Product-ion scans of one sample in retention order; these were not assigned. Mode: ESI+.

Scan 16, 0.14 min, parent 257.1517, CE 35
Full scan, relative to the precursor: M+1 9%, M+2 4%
dominant (above 60% of base peak): 212.0946. trace (below 5%): 90.0916	123.0111	212.1739.

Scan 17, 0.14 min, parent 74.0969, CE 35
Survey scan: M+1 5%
dominant (above 60% of base peak): 74.0969. trace (below 5%): 74.0606	74.1127.

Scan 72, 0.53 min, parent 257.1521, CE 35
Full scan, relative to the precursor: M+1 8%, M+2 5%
dominant (above 60% of base peak): 212.0947. trace (below 5%): 90.0917	194.1367	212.1783	240.1417.

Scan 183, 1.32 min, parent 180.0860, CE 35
dominant (above 60% of base peak): 63.9305	71.9169	73.9786	163.0869	167.9999. major (25-60%): 70.0537.

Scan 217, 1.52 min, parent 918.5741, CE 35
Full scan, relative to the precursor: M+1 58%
dominant (above 60% of base peak): 337.0228	393.0850	525.1790	581.2414. major (25-60%): 469.1165. minor (5-25%): 83.0495	147.1165	239.0462. trace (below 5%): 295.1082	413.0543.

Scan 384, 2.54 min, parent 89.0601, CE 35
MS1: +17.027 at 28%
dominant (above 60% of base peak): 72.0813. minor (5-25%): 51.8912	72.0238.

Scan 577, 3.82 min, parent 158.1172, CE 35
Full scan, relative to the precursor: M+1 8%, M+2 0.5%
dominant (above 60% of base peak): 158.1173. trace (below 5%): 158.0654	158.0816	158.0925	158.0951	158.1380	158.1528	158.1760.

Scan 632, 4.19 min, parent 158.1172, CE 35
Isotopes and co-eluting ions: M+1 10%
dominant (above 60% of base peak): 158.1173. trace (below 5%): 158.0634	158.0817	158.0921	158.0952	158.1381	158.1532	158.1638	158.1782.

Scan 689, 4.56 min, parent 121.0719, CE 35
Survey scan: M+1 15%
dominant (above 60% of base peak): 61.0403.

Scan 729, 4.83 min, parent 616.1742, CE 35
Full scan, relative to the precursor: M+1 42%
dominant (above 60% of base peak): 557.1625. major (25-60%): 616.1752. minor (5-25%): 61.9066	498.1487. trace (below 5%): 543.1495.

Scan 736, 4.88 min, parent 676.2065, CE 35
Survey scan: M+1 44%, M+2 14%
dominant (above 60% of base peak): 557.1625	616.1755. trace (below 5%): 61.9064	498.1466	543.1479.

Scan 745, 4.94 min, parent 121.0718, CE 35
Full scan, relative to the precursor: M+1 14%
dominant (above 60% of base peak): 61.0403.

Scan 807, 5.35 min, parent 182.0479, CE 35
dominant (above 60% of base peak): 110.0714	156.0766. minor (5-25%): 95.8978	96.9796.

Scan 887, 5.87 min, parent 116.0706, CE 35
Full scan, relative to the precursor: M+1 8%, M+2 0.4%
dominant (above 60% of base peak): 70.0657. major (25-60%): 116.0707.

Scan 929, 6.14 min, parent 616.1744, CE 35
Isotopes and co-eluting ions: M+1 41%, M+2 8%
dominant (above 60% of base peak): 557.1624. major (25-60%): 616.1753. minor (5-25%): 61.9067	498.1492. trace (below 5%): 543.1478.

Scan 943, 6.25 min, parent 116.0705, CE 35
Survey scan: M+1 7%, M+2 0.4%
dominant (above 60% of base peak): 70.0657. major (25-60%): 116.0707.

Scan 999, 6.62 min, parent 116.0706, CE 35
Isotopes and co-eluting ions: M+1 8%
dominant (above 60% of base peak): 70.0657. major (25-60%): 116.0707.

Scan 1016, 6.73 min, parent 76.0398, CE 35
dominant (above 60% of base peak): 76.0397. minor (5-25%): 51.7752	53.5027	70.9640	73.4504.

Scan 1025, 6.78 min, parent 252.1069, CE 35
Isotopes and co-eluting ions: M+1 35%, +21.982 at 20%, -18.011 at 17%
dominant (above 60% of base peak): 86.0604	90.0553	132.0653	216.0862. major (25-60%): 85.0289	97.0289	104.1075	170.0815	188.0923. minor (5-25%): 143.0580.

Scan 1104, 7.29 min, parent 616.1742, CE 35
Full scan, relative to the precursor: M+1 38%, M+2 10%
dominant (above 60% of base peak): 557.1622. major (25-60%): 616.1751. minor (5-25%): 61.9064	498.1489. trace (below 5%): 543.1453.

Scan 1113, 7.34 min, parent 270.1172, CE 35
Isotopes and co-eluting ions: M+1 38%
dominant (above 60% of base peak): 90.0553. trace (below 5%): 90.0306	90.0774.

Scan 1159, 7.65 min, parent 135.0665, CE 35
dominant (above 60% of base peak): 51.7196	60.3838	79.4855	86.9173	91.0545	91.7305	100.8052	107.7345	117.9112	128.6841.

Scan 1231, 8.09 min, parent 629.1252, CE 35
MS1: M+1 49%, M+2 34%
dominant (above 60% of base peak): 315.0666. minor (5-25%): 289.0876	456.0946	514.0996	629.1262. trace (below 5%): 229.0661	255.0457	271.0769	412.1039	424.1048.

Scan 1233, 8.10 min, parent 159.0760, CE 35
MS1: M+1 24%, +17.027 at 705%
dominant (above 60% of base peak): 70.0657	113.0711. major (25-60%): 159.0761. minor (5-25%): 114.0550	115.0867. trace (below 5%): 72.0450	86.0605	96.0448	116.0708	141.0659.

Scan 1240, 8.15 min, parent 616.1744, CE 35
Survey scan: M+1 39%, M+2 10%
dominant (above 60% of base peak): 557.1622. major (25-60%): 616.1755. minor (5-25%): 61.9063	498.1490. trace (below 5%): 543.1487.

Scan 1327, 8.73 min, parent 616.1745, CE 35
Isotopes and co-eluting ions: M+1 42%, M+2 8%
dominant (above 60% of base peak): 557.1623. major (25-60%): 616.1750. minor (5-25%): 61.9063	498.1489. trace (below 5%): 543.1440.

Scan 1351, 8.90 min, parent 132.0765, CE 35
dominant (above 60% of base peak): 86.0967	90.0553	132.0770. minor (5-25%): 86.0604	122.9807.

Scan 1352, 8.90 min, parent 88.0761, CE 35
dominant (above 60% of base peak): 72.0814. major (25-60%): 73.0654. minor (5-25%): 55.2470	56.7929	69.4075.

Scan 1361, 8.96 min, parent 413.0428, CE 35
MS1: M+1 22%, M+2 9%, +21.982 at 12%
dominant (above 60% of base peak): 315.0666. minor (5-25%): 227.0872	229.0669	255.0462	271.0764	287.0716	289.0875. trace (below 5%): 201.1084	245.0984	297.0558.

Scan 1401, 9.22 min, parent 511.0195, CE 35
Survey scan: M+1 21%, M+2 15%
dominant (above 60% of base peak): 315.0666. minor (5-25%): 289.0871. trace (below 5%): 227.0875	229.0666	255.0460	261.0938	271.0766	273.0562	287.0717	297.0560.

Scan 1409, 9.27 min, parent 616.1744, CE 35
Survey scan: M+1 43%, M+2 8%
dominant (above 60% of base peak): 557.1626. major (25-60%): 616.1752. minor (5-25%): 61.9070	498.1487. trace (below 5%): 543.1458.

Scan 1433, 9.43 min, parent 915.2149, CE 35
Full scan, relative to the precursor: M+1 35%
dominant (above 60% of base peak): 331.0442. major (25-60%): 287.0542	305.0649. minor (5-25%): 243.0648	261.0753	349.0548. trace (below 5%): 225.0537	269.0437	289.0336	328.0816.

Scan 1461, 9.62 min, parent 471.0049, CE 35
dominant (above 60% of base peak): 155.8995. major (25-60%): 172.9022	173.9099. minor (5-25%): 98.0843	191.9206	274.0105	331.9792	360.0106	378.0210	404.0001.

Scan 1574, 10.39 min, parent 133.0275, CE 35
dominant (above 60% of base peak): 88.0221. minor (5-25%): 52.2651	63.2366	65.7428	68.6432	91.2849	125.6788.

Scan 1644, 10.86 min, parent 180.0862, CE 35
dominant (above 60% of base peak): 80.0090	82.7563	85.0289	91.2875. major (25-60%): 56.8197	57.6795	58.6849	66.7454.

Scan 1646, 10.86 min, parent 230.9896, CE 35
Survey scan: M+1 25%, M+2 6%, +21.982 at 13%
dominant (above 60% of base peak): 141.0002	158.0270. major (25-60%): 66.8930	116.0709	200.1813	214.0936.

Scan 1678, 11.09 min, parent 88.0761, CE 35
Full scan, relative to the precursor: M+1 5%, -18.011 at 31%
dominant (above 60% of base peak): 72.0817. major (25-60%): 56.4150	57.4867.

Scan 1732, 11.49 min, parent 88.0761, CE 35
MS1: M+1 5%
dominant (above 60% of base peak): 72.0812. minor (5-25%): 65.8269	67.7712	69.9296	76.4685	83.7470.

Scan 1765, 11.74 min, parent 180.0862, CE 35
dominant (above 60% of base peak): 79.6202	83.7666	89.0601	91.3907	100.6302. major (25-60%): 51.6721.

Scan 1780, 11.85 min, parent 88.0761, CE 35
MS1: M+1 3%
dominant (above 60% of base peak): 72.0817. major (25-60%): 56.2150. minor (5-25%): 53.8687	55.5680.

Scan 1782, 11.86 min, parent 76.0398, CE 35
dominant (above 60% of base peak): 51.9148	54.0701	59.9592	61.7651	65.6725	69.8430	72.1960	73.6737	74.0398	74.1208.

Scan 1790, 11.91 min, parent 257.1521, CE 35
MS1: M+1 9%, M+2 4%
dominant (above 60% of base peak): 212.0947. trace (below 5%): 90.0916	212.1361.

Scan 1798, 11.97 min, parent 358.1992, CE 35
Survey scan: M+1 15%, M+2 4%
dominant (above 60% of base peak): 212.0946. trace (below 5%): 212.0179	212.1832.

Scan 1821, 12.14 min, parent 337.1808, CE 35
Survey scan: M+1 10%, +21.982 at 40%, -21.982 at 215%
dominant (above 60% of base peak): 191.0762. trace (below 5%): 191.1441.

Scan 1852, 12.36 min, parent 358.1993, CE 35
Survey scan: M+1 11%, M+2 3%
dominant (above 60% of base peak): 212.0947. trace (below 5%): 123.0109.

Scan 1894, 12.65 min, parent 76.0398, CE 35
dominant (above 60% of base peak): 76.0401. major (25-60%): 51.5813	72.2988.

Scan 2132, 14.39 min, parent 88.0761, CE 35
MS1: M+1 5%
dominant (above 60% of base peak): 72.0814. major (25-60%): 61.6274. minor (5-25%): 51.6168	55.9612	56.9977.

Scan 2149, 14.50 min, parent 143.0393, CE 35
dominant (above 60% of base peak): 120.0236. minor (5-25%): 97.0078	124.9381. trace (below 5%): 78.9978	98.0604	102.0138	143.0394.

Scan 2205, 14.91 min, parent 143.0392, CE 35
dominant (above 60% of base peak): 120.0236. minor (5-25%): 97.0079	102.0132	143.0401. trace (below 5%): 97.1015	98.9476	100.9123.

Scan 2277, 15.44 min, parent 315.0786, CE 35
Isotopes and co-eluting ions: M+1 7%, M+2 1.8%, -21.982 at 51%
dominant (above 60% of base peak): 212.0947	315.0793. minor (5-25%): 74.0044	91.0549	103.0835	112.0553	130.9235	153.9306	182.0421	191.9578.

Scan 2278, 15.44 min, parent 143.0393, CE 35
dominant (above 60% of base peak): 120.0236. minor (5-25%): 97.0079. trace (below 5%): 78.9976	97.1018	98.0607	102.0134	124.9383	143.0402.

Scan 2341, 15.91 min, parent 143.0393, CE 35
dominant (above 60% of base peak): 120.0236. minor (5-25%): 97.0079. trace (below 5%): 97.1007	98.0606	102.0133	109.9892	124.9382.

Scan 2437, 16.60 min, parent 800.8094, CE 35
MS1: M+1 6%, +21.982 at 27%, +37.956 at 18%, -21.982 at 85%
dominant (above 60% of base peak): 128.9534. minor (5-25%): 552.8089. trace (below 5%): 128.9116	128.9908	446.8445.

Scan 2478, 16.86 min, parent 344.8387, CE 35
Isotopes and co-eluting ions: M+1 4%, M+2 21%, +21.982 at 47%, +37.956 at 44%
dominant (above 60% of base peak): 160.9010	176.8750. trace (below 5%): 144.9271	160.8505	160.9588	176.8172	176.8488	176.9415.

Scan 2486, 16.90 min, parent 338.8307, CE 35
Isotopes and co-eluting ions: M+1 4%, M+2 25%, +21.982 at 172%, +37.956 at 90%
dominant (above 60% of base peak): 176.8749. trace (below 5%): 94.9299	160.9009	176.8064	176.9001	176.9367.

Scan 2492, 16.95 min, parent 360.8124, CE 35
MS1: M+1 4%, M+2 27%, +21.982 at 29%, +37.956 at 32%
dominant (above 60% of base peak): 176.8749. minor (5-25%): 160.9009. trace (below 5%): 176.8159	176.9430.

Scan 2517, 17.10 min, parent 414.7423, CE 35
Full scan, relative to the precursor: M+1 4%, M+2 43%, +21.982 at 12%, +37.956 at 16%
dominant (above 60% of base peak): 176.8750. trace (below 5%): 176.8095	176.9002	314.7867.

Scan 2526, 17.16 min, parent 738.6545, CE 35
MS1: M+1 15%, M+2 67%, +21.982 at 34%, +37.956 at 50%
dominant (above 60% of base peak): 176.8749. major (25-60%): 452.6985. minor (5-25%): 314.7866. trace (below 5%): 176.9365.

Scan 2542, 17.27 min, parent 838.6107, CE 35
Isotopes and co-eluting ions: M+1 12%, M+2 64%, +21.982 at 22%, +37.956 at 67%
dominant (above 60% of base peak): 176.8750. minor (5-25%): 314.7866	452.6988. trace (below 5%): 176.8165	176.9405	178.8734	590.6099.

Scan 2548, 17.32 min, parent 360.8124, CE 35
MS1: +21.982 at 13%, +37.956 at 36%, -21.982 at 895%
dominant (above 60% of base peak): 176.8751. minor (5-25%): 160.9011. trace (below 5%): 176.9366.

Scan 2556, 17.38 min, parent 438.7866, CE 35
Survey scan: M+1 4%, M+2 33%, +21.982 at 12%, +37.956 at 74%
dominant (above 60% of base peak): 176.8750. trace (below 5%): 176.8179	176.9409.

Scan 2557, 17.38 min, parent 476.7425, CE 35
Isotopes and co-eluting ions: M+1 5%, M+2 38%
dominant (above 60% of base peak): 176.8750. minor (5-25%): 314.7866. trace (below 5%): 176.8132.

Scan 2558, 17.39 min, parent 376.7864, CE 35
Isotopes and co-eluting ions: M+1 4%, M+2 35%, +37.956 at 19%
dominant (above 60% of base peak): 176.8750. trace (below 5%): 176.8142.

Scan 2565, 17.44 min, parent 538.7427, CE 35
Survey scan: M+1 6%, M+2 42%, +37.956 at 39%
dominant (above 60% of base peak): 176.8750. minor (5-25%): 314.7869. trace (below 5%): 176.8422	176.9003	176.9401.

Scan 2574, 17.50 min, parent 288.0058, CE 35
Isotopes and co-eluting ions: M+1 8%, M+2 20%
dominant (above 60% of base peak): 243.9826. major (25-60%): 91.2859	114.5667	131.6648	140.5666	248.7407	272.4652. minor (5-25%): 51.5553	51.7832	99.1001.

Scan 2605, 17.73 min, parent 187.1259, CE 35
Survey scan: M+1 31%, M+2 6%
dominant (above 60% of base peak): 88.0219	187.1270. major (25-60%): 83.0858. minor (5-25%): 65.9958	84.8902.

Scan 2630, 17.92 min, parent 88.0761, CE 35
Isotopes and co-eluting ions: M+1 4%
dominant (above 60% of base peak): 72.0813. minor (5-25%): 58.6189	78.5984.

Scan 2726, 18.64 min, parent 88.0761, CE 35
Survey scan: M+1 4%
dominant (above 60% of base peak): 88.0761. minor (5-25%): 70.0658.

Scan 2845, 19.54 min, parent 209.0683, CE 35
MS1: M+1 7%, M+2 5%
dominant (above 60% of base peak): 51.6556	76.2627	78.2205	91.2873	95.7461.

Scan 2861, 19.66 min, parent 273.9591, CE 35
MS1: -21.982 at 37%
dominant (above 60% of base peak): 256.9330. major (25-60%): 55.8832	56.4109	77.9163	79.6389	96.3042	97.2821	124.1893	147.5178	238.0365.

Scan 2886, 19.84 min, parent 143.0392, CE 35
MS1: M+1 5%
dominant (above 60% of base peak): 120.0236. minor (5-25%): 97.0078. trace (below 5%): 78.9977	83.0860	97.1015	98.0603	102.0133	119.9897	125.0967	143.0396.

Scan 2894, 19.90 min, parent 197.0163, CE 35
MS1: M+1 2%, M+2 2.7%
dominant (above 60% of base peak): 174.0006	174.9846. minor (5-25%): 155.9898	192.0110. trace (below 5%): 70.0511	120.9362	142.1397	179.9771.

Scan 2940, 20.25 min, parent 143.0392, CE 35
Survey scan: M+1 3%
dominant (above 60% of base peak): 120.0236. minor (5-25%): 97.0079. trace (below 5%): 51.0111	96.9552	97.1019	98.0605	102.0134	119.9897	124.9373	143.0402.

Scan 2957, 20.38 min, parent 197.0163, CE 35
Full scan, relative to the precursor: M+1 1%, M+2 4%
dominant (above 60% of base peak): 174.0007	174.9848. minor (5-25%): 192.0120. trace (below 5%): 51.9178	52.9216	55.0839	76.0454	156.9741.

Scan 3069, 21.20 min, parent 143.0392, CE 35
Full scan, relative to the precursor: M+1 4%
dominant (above 60% of base peak): 120.0236. minor (5-25%): 97.0078	102.0134. trace (below 5%): 60.9871	97.1016	98.0604	120.0544	124.9376	125.0714	143.0400.

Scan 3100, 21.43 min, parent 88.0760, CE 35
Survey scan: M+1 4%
dominant (above 60% of base peak): 72.0814.

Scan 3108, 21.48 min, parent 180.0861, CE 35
dominant (above 60% of base peak): 156.9870. major (25-60%): 85.2442	101.0967	117.7202	128.5755. minor (5-25%): 53.5255	63.1947.

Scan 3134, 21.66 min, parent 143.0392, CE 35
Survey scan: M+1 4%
dominant (above 60% of base peak): 120.0237. minor (5-25%): 97.0078. trace (below 5%): 62.0916	97.1016	98.0605	102.0132	104.0446	118.0086	120.0567	143.0403.

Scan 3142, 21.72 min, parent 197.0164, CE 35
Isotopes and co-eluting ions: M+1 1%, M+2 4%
dominant (above 60% of base peak): 174.0008	174.9847. minor (5-25%): 192.0109. trace (below 5%): 155.9899	190.1080	190.1603.

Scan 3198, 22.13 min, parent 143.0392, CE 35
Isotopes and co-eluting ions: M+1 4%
dominant (above 60% of base peak): 120.0236. minor (5-25%): 97.0079. trace (below 5%): 97.1015	98.0610	102.0131	120.0613	124.9365	125.0964	143.0401.

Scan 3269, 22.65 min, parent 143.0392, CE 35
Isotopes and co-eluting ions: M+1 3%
dominant (above 60% of base peak): 120.0236. minor (5-25%): 97.0079	143.0397. trace (below 5%): 79.0830	85.0655	97.1019	98.0605	109.8497.

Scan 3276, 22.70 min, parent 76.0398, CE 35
dominant (above 60% of base peak): 67.5009	72.9507	73.2099	76.0399.

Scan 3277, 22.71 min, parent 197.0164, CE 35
dominant (above 60% of base peak): 174.0006	174.9845. minor (5-25%): 102.5334. trace (below 5%): 59.0350	66.8495	77.1717	89.6358	114.5290	115.6073	165.4800.

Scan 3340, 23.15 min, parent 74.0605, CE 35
dominant (above 60% of base peak): 50.6883	56.5809	64.1257	71.9388.

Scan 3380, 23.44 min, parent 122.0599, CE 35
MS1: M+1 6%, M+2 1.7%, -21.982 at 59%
dominant (above 60% of base peak): 67.9427	81.0704	90.0399	105.0103.

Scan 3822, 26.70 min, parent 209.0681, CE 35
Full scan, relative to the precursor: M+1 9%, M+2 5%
dominant (above 60% of base peak): 73.9558	168.1926	191.9382.

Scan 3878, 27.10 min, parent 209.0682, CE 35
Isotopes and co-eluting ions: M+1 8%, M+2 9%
dominant (above 60% of base peak): 51.8750	54.5671	59.5070	91.2857	102.8352	135.6902.

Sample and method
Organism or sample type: Mus musculus
Acquired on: Thermo Q Exactive Orbitrap
Preparation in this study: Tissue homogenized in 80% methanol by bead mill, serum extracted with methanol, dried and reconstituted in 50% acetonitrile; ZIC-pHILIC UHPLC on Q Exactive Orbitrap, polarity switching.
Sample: health: normal pregnancy (euglycemic); treatment: 13C-glucose infusion of dam for 3 hours; material: maternal serum; time: embryonic day 10; genotype: wild type dam
Data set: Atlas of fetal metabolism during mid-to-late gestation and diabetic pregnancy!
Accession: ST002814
